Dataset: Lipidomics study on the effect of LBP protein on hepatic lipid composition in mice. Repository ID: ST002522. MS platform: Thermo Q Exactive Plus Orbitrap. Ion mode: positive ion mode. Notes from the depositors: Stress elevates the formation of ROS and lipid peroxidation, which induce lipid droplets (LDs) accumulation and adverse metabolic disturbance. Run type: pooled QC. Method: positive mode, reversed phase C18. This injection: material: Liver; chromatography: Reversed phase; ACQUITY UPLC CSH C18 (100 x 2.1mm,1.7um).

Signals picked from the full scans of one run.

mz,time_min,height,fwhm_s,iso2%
488.300,1.17,1.1e7,12,-
437.192,1.17,8.5e6,12,-
477.379,1.17,8.2e6,8,-
546.305,1.17,3.0e6,8,-
463.363,1.17,2.8e6,8,-
641.358,1.17,2.8e6,6,-
376.258,1.17,2.3e6,9,-
453.136,1.17,2.3e6,8,-
537.258,1.17,2.1e6,8,-
534.305,1.17,1.5e6,7,-
397.200,1.17,1.4e6,12,-
518.274,1.17,1.3e6,14,-
412.305,1.17,1.2e6,10,-
295.117,1.17,1.0e6,13,-
260.258,1.17,8.2e5,6,-
502.315,1.19,1.4e7,10,6
327.007,1.19,3.8e6,12,-
499.114,1.19,2.4e6,13,-
414.214,1.19,2.2e6,9,-
329.005,1.19,1.8e6,12,-
290.159,1.19,1.8e6,28,-
355.262,1.19,1.8e6,12,-
846.440,1.19,1.1e6,8,-
516.331,1.21,1.4e7,10,8
400.281,1.21,9.3e6,10,-
356.255,1.21,7.8e6,12,-
406.352,1.21,4.7e6,10,-
281.138,1.21,4.2e6,12,-
591.086,1.21,2.5e6,9,-
373.273,1.21,1.9e6,8,-
593.084,1.21,1.8e6,7,-
770.459,1.21,1.6e6,7,-
211.122,1.21,1.5e6,10,-
473.264,1.21,1.5e6,13,-
584.333,1.21,9.8e5,14,-
296.256,1.21,8.6e5,19,-
461.253,1.21,8.4e5,13,-
368.034,1.21,8.3e5,10,-
501.112,1.21,8.3e5,16,-
426.320,1.23,5.8e6,11,-
459.248,1.23,2.8e6,15,-
444.308,1.23,2.2e6,8,-
301.225,1.23,1.6e6,11,-
441.190,1.23,1.5e6,12,-
458.216,1.26,3.3e6,12,-
688.477,1.26,2.4e6,9,-
474.284,1.26,1.7e6,14,-
340.281,1.28,2.5e6,13,-
384.307,1.28,2.1e6,13,-
244.263,1.28,9.5e5,7,-
386.289,1.28,8.5e5,13,-
479.146,1.29,2.7e6,15,-
644.451,1.29,1.5e6,6,-
230.247,1.31,6.4e6,11,-
274.287,1.31,2.1e6,7,-
486.248,1.31,1.7e6,11,-
286.310,1.33,2.0e6,11,-
363.278,1.33,1.1e6,10,-
304.299,1.35,6.1e6,10,-
478.234,1.35,1.1e6,7,-
388.305,1.35,9.9e5,11,-
414.372,1.35,8.5e5,10,-
272.258,1.38,3.9e6,9,-
256.263,1.38,1.9e6,16,-
396.310,1.38,1.9e6,13,-
370.294,1.38,1.6e6,11,-
621.303,1.38,1.2e6,11,-
288.289,1.38,1.2e6,14,-
433.176,1.38,1.2e6,6,-
471.132,1.38,8.5e5,7,-
580.278,1.40,2.9e6,9,-
428.387,1.40,1.6e6,8,-
353.985,1.40,9.6e5,10,-
604.279,1.40,9.2e5,10,-
384.286,1.41,3.1e6,6,-
434.383,1.41,1.6e6,8,-
390.357,1.43,1.3e7,9,-
556.279,1.43,6.1e6,7,-
440.336,1.43,3.5e6,11,-
500.276,1.43,3.1e6,14,-
492.307,1.43,2.1e6,10,-
428.313,1.43,2.0e6,6,-
368.313,1.43,1.8e6,5,-
414.321,1.43,1.7e6,10,-
412.251,1.43,1.4e6,8,-
290.283,1.43,1.3e6,8,-
412.339,1.43,1.2e6,6,-
524.276,1.46,2.0e6,11,-
540.304,1.46,1.7e6,9,-
1173.626,1.48,4.2e6,6,-
388.251,1.48,2.3e6,10,-
869.636,1.49,3.4e6,7,-
1157.653,1.49,3.3e6,6,-
372.310,1.49,2.7e6,10,-
476.276,1.49,2.4e6,12,-
509.286,1.49,2.2e6,9,-
441.339,1.49,1.1e6,7,-
280.263,1.49,9.4e5,7,-
582.295,1.51,1.6e7,10,-
468.308,1.51,1.2e7,10,-
566.321,1.51,9.2e6,12,-
258.279,1.51,2.6e6,9,-
528.410,1.51,2.5e6,12,-
1133.654,1.51,2.0e6,7,-
1085.654,1.51,1.8e6,16,-
658.335,1.51,1.7e6,14,-
1149.625,1.51,1.5e6,6,-
298.273,1.51,1.5e6,8,-
572.434,1.51,1.3e6,6,-
472.341,1.51,9.9e5,10,-
564.247,1.53,2.5e6,10,-
430.403,1.53,1.4e6,7,-
491.276,1.53,1.0e6,9,-
1093.624,1.55,1.2e7,10,22
279.158,1.55,4.1e6,10,-
1109.653,1.55,1.7e6,14,-
549.278,1.55,1.2e6,14,-
532.279,1.55,1.0e6,12,-
385.273,1.57,1.2e7,13,-
1051.577,1.57,8.8e6,10,-
544.378,1.57,2.8e6,9,-
484.383,1.57,2.6e6,11,-
554.322,1.57,1.5e6,7,-
416.336,1.59,1.9e6,12,-
527.271,1.59,1.3e6,13,-
253.979,1.59,9.4e5,10,-
1069.624,1.61,1.3e7,10,20
548.274,1.61,2.9e6,17,-
1037.656,1.61,2.4e6,9,-
251.980,1.61,1.6e6,14,-
1114.684,1.61,1.3e6,17,-
1019.608,1.61,1.2e6,15,-
1027.577,1.63,8.8e6,9,20
361.273,1.63,7.3e6,13,-
358.979,1.63,5.0e6,9,-
1013.655,1.63,3.4e6,9,-
440.357,1.63,3.3e6,11,-
301.225,1.63,2.7e6,11,-
1061.655,1.63,2.7e6,19,-
1053.585,1.63,2.0e6,13,-
396.331,1.63,2.0e6,12,-
1125.625,1.63,1.4e6,9,-
1077.626,1.63,1.3e6,14,-
634.335,1.63,1.0e6,9,-
448.341,1.65,1.0e7,14,-
398.326,1.65,2.2e6,14,-
360.977,1.65,1.7e6,13,-
540.247,1.65,1.4e6,10,-
1021.624,1.66,9.8e6,12,25
453.279,1.66,1.4e6,12,-
516.306,1.66,1.0e6,14,-
678.478,1.66,8.9e5,9,-
1003.577,1.68,5.9e6,10,15
337.273,1.68,3.9e6,15,-
443.355,1.68,1.7e6,14,-
1066.684,1.70,1.7e6,16,-
1043.605,1.70,8.9e5,13,-
452.276,1.72,8.1e6,13,-
520.293,1.72,5.4e6,14,-
520.375,1.72,4.2e6,12,-
997.624,1.72,3.3e6,11,-
979.576,1.72,2.8e6,9,-
1048.638,1.72,1.4e6,10,-
520.126,1.72,1.2e6,13,-
339.289,1.72,1.1e6,9,-
511.302,1.72,1.0e6,11,-
634.452,1.72,9.6e5,9,-
424.341,1.74,1.7e7,13,5
482.323,1.74,1.6e7,11,6
442.352,1.74,5.4e6,11,-
354.336,1.74,2.5e6,11,-
324.325,1.74,2.4e6,11,-
590.426,1.74,1.5e6,9,-
1067.607,1.74,1.3e6,16,-
530.287,1.74,9.2e5,9,-
225.138,1.74,8.8e5,11,-
558.294,1.76,1.7e7,16,10
571.358,1.76,1.2e7,16,-
467.276,1.76,1.5e6,9,-
408.394,1.76,9.5e5,11,-
366.336,1.78,2.4e6,9,-
203.150,1.78,1.0e6,12,-
462.415,1.78,9.4e5,8,-
776.572,1.78,8.3e5,12,-
508.339,1.80,7.7e6,12,-
592.336,1.80,1.8e6,8,-
502.373,1.80,1.2e6,9,-
350.341,1.80,1.1e6,7,-
300.289,1.82,1.5e7,9,-
282.278,1.82,1.2e7,11,-
528.307,1.82,8.8e6,15,10
584.311,1.82,2.0e6,7,-
596.371,1.82,1.5e6,12,-
384.394,1.82,1.4e6,12,-
440.276,1.82,1.1e6,9,-
460.268,1.82,1.1e6,12,-
438.357,1.82,8.4e5,8,-
418.388,1.84,6.9e6,9,-
732.546,1.84,1.2e6,13,-
504.307,1.86,3.6e6,9,-
688.520,1.86,1.7e6,9,-
608.311,1.86,8.4e5,12,-
644.494,1.88,1.8e6,10,-
534.294,1.90,1.5e7,9,8
572.370,1.90,8.1e6,10,-
1041.685,1.90,3.0e6,7,-
530.347,1.90,2.4e6,5,-
600.467,1.90,2.2e6,13,-
444.404,1.90,2.1e6,14,-
284.330,1.90,1.9e6,9,-
342.372,1.90,1.6e6,11,-
371.326,1.90,1.5e6,6,-
1067.702,1.90,1.3e6,7,-
398.261,1.90,1.1e6,4,-
506.361,1.90,8.7e5,10,-
400.341,1.92,1.2e7,12,-
1015.669,1.92,8.5e6,9,-
973.624,1.92,2.1e6,5,-
1023.640,1.92,1.8e6,7,-
1013.653,1.93,1.2e7,12,-
485.288,1.93,4.7e6,10,-
1029.628,1.93,4.2e6,8,-
825.667,1.93,2.3e6,10,-
500.350,1.93,2.1e6,11,-
556.441,1.93,1.9e6,19,-
1011.147,1.93,1.5e6,8,-
309.241,1.93,1.1e6,12,-
496.304,1.95,1.2e7,13,-
496.284,1.95,5.0e6,13,-
502.315,1.95,4.8e6,12,-
301.228,1.95,4.8e6,8,-
400.377,1.97,5.6e6,16,-
980.621,1.97,2.1e6,6,-
515.312,1.97,1.6e6,6,-
586.335,1.97,1.5e6,16,-
478.328,1.99,4.7e6,13,-
496.544,1.99,2.9e6,10,-
1487.000,1.99,1.9e6,8,-
1508.981,1.99,1.7e6,10,-
247.914,1.99,1.6e6,11,-
444.311,1.99,1.3e6,8,-
286.310,1.99,1.3e6,7,-
248.165,1.99,1.3e6,10,-
496.131,2.01,2.9e6,14,-
503.318,2.01,1.6e6,16,-
496.534,2.03,2.7e6,16,-
496.406,2.05,2.8e6,14,-
531.273,2.05,2.6e6,11,-
530.323,2.05,2.5e6,15,-
594.376,2.05,1.6e6,18,-
548.299,2.07,2.0e6,12,-
512.414,2.07,1.5e6,18,-
1402.907,2.07,1.1e6,7,-
907.577,2.09,1.5e7,9,14
313.273,2.09,6.3e6,13,-
1043.702,2.09,4.8e6,12,20
436.281,2.09,4.6e6,12,-
529.398,2.09,4.6e6,13,-
658.510,2.09,3.0e6,13,-
971.605,2.09,2.8e6,12,-
702.536,2.09,2.4e6,12,-
342.336,2.09,2.3e6,13,-
496.260,2.09,2.0e6,16,-
746.561,2.09,1.7e6,9,-
468.389,2.09,1.5e6,9,-
975.639,2.13,1.2e7,13,19
476.274,2.15,2.8e6,16,-
1386.875,2.15,1.0e6,6,-
933.592,2.16,1.2e7,8,16
997.622,2.16,1.8e6,9,-
637.305,2.18,8.1e6,12,10
560.310,2.18,5.8e6,10,-
614.484,2.18,3.9e6,13,-
570.456,2.18,3.5e6,12,-
452.373,2.18,2.8e6,10,-
1001.656,2.18,2.8e6,9,-
339.289,2.18,2.6e6,13,-
462.296,2.18,2.4e6,9,-
580.359,2.18,1.9e6,18,-
540.365,2.18,1.3e6,7,-
424.362,2.18,1.2e6,11,-
508.339,2.18,1.2e6,13,-
380.336,2.18,8.7e5,8,-
955.574,2.18,8.3e5,9,-
548.370,2.20,1.4e7,12,5
368.351,2.20,6.5e6,12,-
959.608,2.20,5.1e6,10,19
724.409,2.20,2.3e6,12,-
536.295,2.20,1.1e6,15,-
1154.618,2.20,8.9e5,10,-
480.343,2.22,9.4e6,9,-
738.425,2.22,4.3e6,13,-
526.430,2.22,2.6e6,13,-
352.356,2.22,1.9e6,12,-
324.289,2.22,1.1e6,9,-
352.320,2.22,1.0e6,14,-
328.320,2.24,1.3e6,11,-
571.460,2.24,1.2e6,12,-
498.202,2.24,1.1e6,11,-
675.261,2.24,1.0e6,8,-
312.325,2.24,9.4e5,7,-
682.363,2.26,1.0e7,13,11
666.434,2.26,1.2e6,14,-
659.286,2.26,1.1e6,10,-
513.318,2.28,9.9e5,10,-
482.360,2.30,1.0e7,11,5
548.311,2.30,1.9e6,13,-
482.403,2.30,1.9e6,11,-
504.341,2.30,1.2e6,16,-
502.373,2.30,9.2e5,10,-
532.336,2.32,6.2e6,15,-
398.262,2.32,1.8e6,12,-
506.359,2.32,1.4e6,11,-
660.423,2.32,8.9e5,14,-
506.324,2.35,2.2e6,14,-
460.268,2.35,1.2e6,25,-
415.211,2.35,1.1e6,36,-
420.310,2.35,1.0e6,17,-
438.297,2.37,1.1e7,12,4
259.205,2.37,1.3e6,12,-
760.577,2.37,1.1e6,17,-
734.573,2.37,9.6e5,10,-
508.375,2.39,9.9e6,11,-
536.370,2.39,3.7e6,14,-
412.287,2.41,1.6e6,11,-
716.551,2.43,1.4e6,14,12
468.308,2.45,1.1e7,13,4
739.529,2.45,4.5e6,9,10
755.502,2.45,2.8e6,10,16
530.358,2.45,1.5e6,14,9
738.532,2.45,9.9e5,10,-
412.425,2.45,8.5e5,19,-
620.409,2.48,6.8e6,10,-
464.313,2.48,4.4e6,13,-
642.391,2.48,4.0e6,10,10
672.525,2.48,1.9e6,15,10
226.146,2.48,1.3e6,12,-
658.364,2.48,1.1e6,9,-
534.451,2.48,1.1e6,10,-
430.234,2.50,8.4e6,10,8
650.439,2.50,6.2e6,14,9
446.420,2.50,4.1e6,10,4
672.421,2.50,1.6e6,14,-
429.226,2.50,1.6e6,10,-
428.218,2.50,1.2e6,10,-
628.499,2.52,2.1e6,14,11
424.375,2.52,2.1e6,9,-
380.349,2.58,1.3e6,9,-
542.321,2.60,2.5e6,26,-
584.472,2.60,1.9e6,13,-
566.321,2.60,1.7e6,15,-
590.321,2.60,1.3e6,19,9
300.289,2.62,3.3e6,9,-
408.292,2.62,1.1e6,8,-
572.368,2.62,8.8e5,6,-
428.373,2.64,1.5e7,14,5
614.340,2.64,2.7e6,6,-
308.043,2.64,2.6e6,12,-
540.446,2.64,1.8e6,9,-
310.041,2.64,1.3e6,18,-
251.981,2.64,9.8e5,9,-
881.729,2.64,9.7e5,15,-
415.042,2.66,4.7e6,11,54
608.322,2.66,1.2e6,12,-
638.401,2.66,9.1e5,9,-
543.343,2.68,1.5e6,11,-
1085.690,2.70,1.1e6,8,-
1069.715,2.72,9.6e6,11,21
506.359,2.72,2.5e6,14,-
808.032,2.72,1.5e6,10,-
805.025,2.72,1.3e6,8,-
524.160,2.74,1.9e6,10,-
1593.076,2.74,1.7e6,6,-
1066.706,2.74,9.6e5,7,-
527.607,2.74,8.4e5,12,-
614.366,2.76,2.4e6,11,-
524.596,2.76,2.2e6,13,-
627.471,2.76,1.8e6,7,-
452.314,2.76,1.0e6,15,-
680.481,2.76,8.2e5,22,-
287.236,2.78,2.4e6,10,-
1019.703,2.78,2.2e6,12,-
1070.217,2.78,1.9e6,8,-
314.341,2.78,1.4e6,11,-
525.157,2.78,1.2e6,9,-
496.420,2.78,1.1e6,19,-
557.560,2.78,1.0e6,11,-
582.424,2.80,3.3e6,9,-
1073.748,2.80,1.2e6,6,-
326.304,2.80,1.1e6,11,-
1005.687,2.82,1.5e7,10,18
454.388,2.82,5.2e6,10,-
487.278,2.82,2.0e6,10,-
622.408,2.82,1.8e6,13,-
354.336,2.82,8.2e5,17,-
572.367,2.84,4.4e6,10,-
370.367,2.84,3.5e6,11,-
485.331,2.84,3.2e6,15,-
534.294,2.84,1.9e6,10,-
1027.669,2.84,1.9e6,11,-
